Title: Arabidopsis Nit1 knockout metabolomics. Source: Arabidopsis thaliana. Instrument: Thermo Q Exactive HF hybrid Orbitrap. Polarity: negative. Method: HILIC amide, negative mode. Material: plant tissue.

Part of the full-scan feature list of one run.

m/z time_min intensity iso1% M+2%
296.6864 4.34 1.1e6 - -
272.9264 4.34 7.6e5 - -
67.7373 4.34 7.0e5 - -
272.8630 4.34 6.8e5 - -
68.2368 4.34 6.7e5 - -
405.7815 4.34 4.2e5 - -
399.0936 4.34 3.4e5 - -
298.6841 4.34 3.2e5 - -
483.7104 4.34 2.7e5 - -
407.7796 4.34 2.6e5 - -
294.6884 4.34 9.2e5 - -
273.0261 4.34 5.9e5 - -
250.7388 4.34 5.0e5 - -
252.7367 4.34 4.7e5 - -
272.8654 4.34 3.9e5 - -
224.7625 4.35 1.2e6 - -
163.0239 4.35 7.0e5 - -
252.9354 4.35 5.8e5 - -
226.7607 4.35 4.4e5 - -
441.7576 4.35 3.0e5 - -
87.0074 4.36 1.9e6 - -
114.0184 4.36 1.1e6 - -
254.9334 4.36 5.4e5 - -
233.8081 4.36 3.1e5 - -
279.9465 4.36 2.7e5 - -
98.9902 4.36 2.2e5 - -
290.9544 4.36 2.0e6 - -
135.0440 4.36 1.7e6 - -
222.7645 4.36 1.7e6 - -
288.9564 4.36 1.7e6 - -
375.6049 4.36 1.3e6 - -
373.6069 4.36 9.1e5 - -
377.6027 4.36 8.6e5 - -
220.7665 4.36 7.0e5 - -
387.1300 4.36 5.9e5 - -
143.0339 4.36 4.8e5 - -
487.7061 4.36 4.2e5 - -
119.0490 4.36 3.3e5 - -
371.6094 4.36 2.5e5 - -
179.0341 4.37 2.9e5 - -
163.0391 4.37 2.7e5 - -
371.0628 4.37 2.3e5 - -
399.0569 4.38 3.7e5 - -
295.1034 4.38 2.3e5 - -
178.8145 4.39 7.7e5 - -
345.1192 4.41 8.2e5 15 -
145.0132 4.42 2.6e6 - -
227.0066 4.42 3.3e5 - -
353.0363 4.42 3.3e5 - -
161.0082 4.42 3.1e5 - -
61.9957 4.42 2.6e5 - -
259.1188 4.42 2.3e5 - -
200.0194 4.42 2.2e5 - -
89.0231 4.43 1.6e6 4 -
134.0461 4.43 1.2e6 - -
100.9324 4.43 9.3e5 - -
245.0068 4.43 6.9e5 - -
226.9311 4.43 3.0e5 - -
391.0326 4.43 2.7e5 - -
72.9918 4.46 2.9e6 - -
134.0461 4.46 1.7e6 8 -
521.2030 4.46 1.0e6 38 -
133.0495 4.46 9.1e5 - -
325.0778 4.46 5.0e5 - -
161.0810 4.46 4.6e5 - -
351.8613 4.46 4.3e5 - -
272.0261 4.46 4.2e5 - -
353.8584 4.46 4.1e5 - -
567.2084 4.46 3.8e5 - -
584.1994 4.46 3.3e5 - -
186.1129 4.46 2.9e5 - -
227.0560 4.46 2.6e5 - -
253.9433 4.46 2.5e5 - -
91.0024 4.47 2.0e6 - -
87.0075 4.47 1.6e6 - -
149.0445 4.47 2.3e5 - -
128.9584 4.47 3.1e5 - -
213.0780 4.48 3.9e5 - -
71.0125 4.50 2.3e6 - -
89.0231 4.50 1.4e6 - -
100.9323 4.50 6.6e5 - -
142.0498 4.50 5.7e5 - -
85.0283 4.51 1.8e6 - -
87.0075 4.51 1.2e6 - -
195.0327 4.51 3.3e5 - -
132.8667 4.52 1.5e6 - -
160.0606 4.52 1.0e6 3 -
160.8411 4.52 7.1e5 - -
197.8073 4.52 6.8e5 - -
162.8381 4.52 6.5e5 - -
195.8102 4.52 6.3e5 - -
199.8044 4.52 3.9e5 - -
315.8845 4.52 2.7e5 - -
74.9897 4.52 2.3e5 - -
164.8352 4.52 2.1e5 - -
100.9324 4.56 6.6e5 - -
189.8574 4.58 4.0e5 - -
214.8795 4.59 4.4e5 - -
72.9918 4.60 2.1e6 - -
71.0125 4.60 1.5e6 - -
190.9278 4.60 2.8e5 - -
147.0652 4.61 1.4e6 - -
117.0182 4.61 1.2e6 - -
311.1350 4.61 7.5e5 14 -
323.0984 4.61 6.7e5 11 -
187.8603 4.61 6.5e5 - -
146.9649 4.61 6.3e5 - -
137.0233 4.61 5.8e5 - -
162.9390 4.61 3.5e5 - -
211.0279 4.61 3.4e5 - -
146.9375 4.61 2.6e5 - -
322.0934 4.62 4.1e5 - -
220.0611 4.62 3.7e5 - -
100.0028 4.63 2.8e6 - -
72.9918 4.63 2.2e6 - -
91.0024 4.63 1.9e6 - -
83.0125 4.63 1.3e6 - -
167.0553 4.63 8.6e5 - -
253.0354 4.63 4.4e5 15 -
132.8667 4.64 1.9e6 - -
134.8639 4.64 1.1e6 - -
239.0771 4.64 6.3e5 - -
338.0883 4.64 2.5e5 - -
273.0983 4.64 2.2e5 - -
72.9919 4.66 1.7e6 - -
101.0231 4.66 1.3e6 - -
127.0025 4.66 3.6e5 - -
100.0027 4.67 2.7e6 - -
182.9694 4.67 3.2e5 - -
83.0125 4.68 3.5e6 6 -
87.0074 4.68 1.7e6 - -
275.0411 4.68 1.0e6 8 -
116.9274 4.68 8.8e5 - -
88.9867 4.68 4.4e5 - -
67.0176 4.68 3.6e5 - -
320.0625 4.68 3.2e5 - -
86.7578 4.68 2.7e5 - -
373.0222 4.68 2.7e5 - -
229.0066 4.68 2.6e5 - -
240.9964 4.68 2.6e5 - -
209.9888 4.68 2.5e5 - -
135.0288 4.68 2.5e5 - -
400.9448 4.69 6.8e5 - -
104.0058 4.69 3.9e5 - -
147.0288 4.69 2.1e6 - -
101.0232 4.69 2.1e6 - -
391.0327 4.69 1.9e6 14 -
91.0024 4.69 1.8e6 - -
73.0282 4.69 1.4e6 - -
124.9869 4.69 1.3e6 - -
117.0181 4.69 1.1e6 - -
210.9824 4.69 1.1e6 - -
287.0044 4.69 1.0e6 - -
155.0340 4.69 7.4e5 - -
63.5035 4.69 6.9e5 - -
127.0025 4.69 6.7e5 - -
390.0367 4.69 5.8e5 - -
86.7561 4.69 5.3e5 - -
136.8620 4.69 5.2e5 - -
63.5045 4.69 3.8e5 - -
166.9953 4.69 3.4e5 - -
68.9968 4.69 3.4e5 - -
385.1506 4.69 3.1e5 - -
170.9927 4.69 2.7e5 - -
359.0987 4.69 2.6e5 - -
303.0359 4.69 2.5e5 - -
100.0027 4.70 2.9e6 - -
115.0024 4.70 1.4e6 - -
198.0072 4.70 1.4e6 - -
322.0779 4.70 9.7e5 - -
100.9324 4.70 9.0e5 - -
330.0467 4.70 5.6e5 - -
304.0674 4.70 5.2e5 - -
133.0131 4.70 3.8e5 - -
290.9447 4.70 3.3e5 - -
154.9977 4.70 2.7e5 - -
228.9295 4.70 2.6e5 - -
447.9590 4.70 2.6e5 - -
130.9974 4.70 2.5e5 - -
256.9705 4.70 2.1e5 - -
255.0127 4.71 2.6e5 - -
115.0692 4.71 1.4e6 - -
74.9896 4.71 1.1e6 - -
521.2031 4.71 5.2e5 19 -
330.0832 4.71 4.0e5 - -
179.0375 4.71 2.7e5 - -
60.9918 4.71 2.5e5 - -
130.0498 4.72 1.7e6 - -
88.0391 4.73 4.3e5 - -
347.0983 4.73 3.7e5 - -
119.0335 4.73 2.9e5 - -
91.0024 4.74 1.8e6 - -
226.9362 4.74 2.9e5 - -
237.0401 4.75 3.3e6 11 -
399.0934 4.75 1.9e6 24 -
83.0125 4.75 1.9e6 - -
101.0232 4.75 1.6e6 - -
130.0498 4.75 1.6e6 8 -
220.0612 4.75 3.4e5 - -
301.0929 4.75 3.0e5 - -
61.9958 4.75 2.5e5 - -
414.1043 4.75 2.0e5 - -
73.0282 4.76 6.0e5 - -
160.8411 4.76 5.4e5 - -
315.8846 4.76 5.4e5 - -
351.8614 4.76 5.1e5 - -
317.8815 4.76 3.7e5 - -
165.0396 4.76 2.2e5 - -
162.8381 4.76 5.9e5 - -
353.8584 4.76 4.2e5 - -
226.9324 4.76 2.7e5 - -
294.9584 4.76 2.4e5 - -
100.0028 4.77 2.3e6 - -
119.0338 4.77 1.1e6 - -
258.0292 4.77 8.5e5 - -
289.0678 4.77 7.4e5 7 -
119.0270 4.77 6.3e5 - -
319.8982 4.77 5.3e5 - -
222.0768 4.77 3.5e5 - -
119.0298 4.77 3.2e5 - -
480.1015 4.77 3.1e5 - -
164.8352 4.77 2.2e5 - -
243.0621 4.78 1.9e6 10 -
231.0096 4.78 1.1e6 - -
96.9589 4.78 1.1e6 - -
321.8951 4.78 3.8e5 - -
233.0067 4.78 3.5e5 - -
172.9998 4.78 2.7e5 - -
227.0608 4.78 2.3e5 - -
556.0660 4.78 2.2e5 - -
312.0951 4.79 1.3e6 12 -
134.0461 4.79 2.4e5 - -
91.0024 4.79 1.8e6 - -
71.0125 4.80 3.4e6 - -
486.1406 4.80 2.4e5 - -
175.0063 4.80 2.1e5 - -
145.0132 4.81 2.6e6 - -
87.0075 4.81 1.1e6 - -
197.0562 4.81 3.6e5 - -
253.9996 4.81 3.3e5 - -
306.0580 4.81 3.1e5 - -
279.0391 4.81 2.7e5 - -
370.1872 4.82 5.5e5 - -
292.9319 4.82 2.4e5 - -
381.0830 4.82 2.4e5 - -
179.0554 4.82 2.1e5 - -
132.8667 4.84 1.3e6 - -
100.0028 4.85 2.2e6 - -
379.1248 4.85 1.3e6 19 -
146.9649 4.85 3.8e5 - -
190.0503 4.85 1.8e6 13 -
189.8574 4.85 4.5e5 - -
272.0262 4.85 3.7e5 - -
136.8620 4.85 3.5e5 - -
195.8103 4.85 3.1e5 - -
385.1506 4.86 9.1e5 23 -
134.8639 4.86 8.5e5 - -
187.8603 4.86 6.7e5 - -
194.1028 4.86 5.8e5 7 -
197.8074 4.86 4.3e5 - -
254.0882 4.86 2.3e5 - -
254.0275 4.86 2.2e5 - -
179.0377 4.86 2.1e5 - -
214.8796 4.87 4.4e5 - -
91.0024 4.88 1.9e6 - -
115.0025 4.88 7.1e5 10 -
72.9918 4.89 1.5e6 - -
89.0231 4.89 6.4e5 - -
551.1777 4.90 3.0e6 28 6
83.0126 4.90 1.0e6 - -
311.1350 4.90 7.6e5 15 -
614.1736 4.90 7.2e5 31 -
456.2240 4.90 3.0e5 23 -
239.0446 4.90 2.5e5 - -
389.1243 4.90 2.5e5 - -
587.1544 4.90 2.4e5 - -
429.0675 4.91 1.1e6 16 -
91.0024 4.92 2.0e6 - -
115.0025 4.92 1.2e6 - -
83.0125 4.93 8.0e5 - -
239.0771 4.94 4.0e5 - -
387.0758 4.94 2.3e5 32 -
640.1529 4.94 2.0e6 29 -
145.0132 4.94 1.9e6 - -
147.0652 4.94 9.3e5 - -
623.1627 4.94 9.0e5 28 -
767.1690 4.94 7.9e5 34 -
613.1337 4.94 6.0e5 27 29
139.0502 4.94 5.5e5 - -
352.1040 4.94 5.3e5 - -
64.1288 4.94 3.4e5 - -
751.1736 4.94 2.7e5 48 -
576.1121 4.94 2.2e5 - -
416.1058 4.97 2.3e6 17 9
381.0315 4.97 9.0e5 12 -
161.0082 4.97 3.0e6 5 -
197.0119 4.97 6.6e5 - -
288.9295 4.97 3.8e5 - -
335.9856 4.97 3.4e5 - -
162.9713 4.97 2.9e5 - -
351.9805 4.97 2.7e5 - -
163.9638 4.99 6.1e5 - -
71.0125 5.00 2.4e6 - -
85.0282 5.00 1.8e6 - -
72.9918 5.00 1.3e6 - -
194.1028 5.00 9.6e5 7 -
83.0125 5.00 7.5e5 - -
355.9913 5.00 5.0e5 - -
516.1516 5.00 2.7e5 45 -
341.9960 5.00 2.7e5 - -
100.0029 5.00 1.1e6 - -
89.0231 5.01 1.0e6 - -
96.9588 5.02 2.2e6 - -
197.8073 5.02 1.9e6 - -
195.8103 5.02 1.6e6 - -
147.0652 5.02 9.3e5 - -
556.0663 5.02 9.1e5 - -
199.8044 5.02 8.4e5 - -
351.8614 5.02 7.0e5 - -
315.8846 5.02 6.9e5 5 61
353.8585 5.02 6.5e5 4 34
119.0270 5.02 5.6e5 - -
119.0298 5.02 3.0e5 - -
480.1009 5.02 2.8e5 - -
74.9897 5.02 2.8e5 - -
322.8108 5.02 2.2e5 - -
383.1098 5.02 2.2e5 - -
100.9324 5.03 5.9e5 - -
389.1244 5.04 2.4e5 14 -
551.1776 5.05 2.4e6 28 7
72.9917 5.05 8.9e5 - -
214.9960 5.05 5.8e5 - -
121.0283 5.06 7.8e5 - -
614.1733 5.06 6.1e5 33 5
112.9867 5.07 2.5e6 - -
224.0045 5.07 6.8e5 9 -
75.0074 5.09 2.5e6 2 -
277.0201 5.09 2.4e6 11 -
100.0027 5.09 1.4e6 - -
242.0152 5.09 8.3e5 8 -
399.1695 5.09 5.5e5 - -
146.9649 5.09 4.1e5 - -
205.9938 5.09 4.0e5 - -
283.0307 5.09 3.0e5 - -
381.1152 5.09 2.4e5 - -
640.1528 5.12 3.1e6 29 7
364.1252 5.12 2.9e6 18 3
132.8667 5.12 1.6e6 - -
85.0282 5.12 1.3e6 - -
72.9918 5.12 1.1e6 - -
134.8639 5.12 1.0e6 - -
623.1626 5.12 7.2e5 30 -
681.1682 5.12 7.1e5 30 -
613.1337 5.12 7.1e5 27 37
101.0232 5.12 6.5e5 - -
156.0656 5.12 5.0e5 - -
331.0937 5.12 4.9e5 16 -
136.8620 5.12 4.3e5 - -
318.1194 5.12 4.2e5 16 -
64.1288 5.12 3.2e5 - -
100.0028 5.13 1.4e6 - -
319.0306 5.13 5.6e5 11 -
665.1735 5.13 3.8e5 26 -
379.1247 5.13 2.3e5 12 -
261.0252 5.13 1.7e6 10 -
96.9587 5.13 3.6e5 - -
576.1124 5.13 2.8e5 - -
297.1191 5.14 1.6e6 12 -
516.1512 5.14 3.8e5 21 -
71.0125 5.15 1.3e6 - -
134.8935 5.15 2.4e5 - -
111.0076 5.16 2.7e6 - -
96.9588 5.16 1.5e6 - -
187.8603 5.16 1.7e6 - -
214.8795 5.16 1.5e6 - -
100.9324 5.16 5.5e5 - -
542.0505 5.16 3.4e5 - -
168.8862 5.16 2.1e5 - -
197.8073 5.17 1.6e6 - -
189.8574 5.17 1.0e6 - -
72.9918 5.17 9.1e5 - -
199.8044 5.17 7.9e5 - -
355.8554 5.17 2.5e5 - -
241.8988 5.18 1.3e6 - -
195.8103 5.18 1.2e6 - -
351.8614 5.18 7.8e5 - -
315.8846 5.18 7.7e5 5 61
160.8410 5.18 7.4e5 - -
353.8585 5.18 7.3e5 - -
243.8991 5.18 5.7e5 - -
216.8765 5.18 4.6e5 - -
421.1654 5.18 3.4e5 - -
164.8352 5.18 2.3e5 - -
103.0024 5.19 2.2e6 - -
100.0027 5.19 1.2e6 - -
239.0771 5.19 2.4e5 - -
115.0025 5.19 5.3e5 - -
72.9918 5.21 8.7e5 - -
371.0985 5.21 4.9e5 17 -
129.0375 5.21 3.0e5 9 -
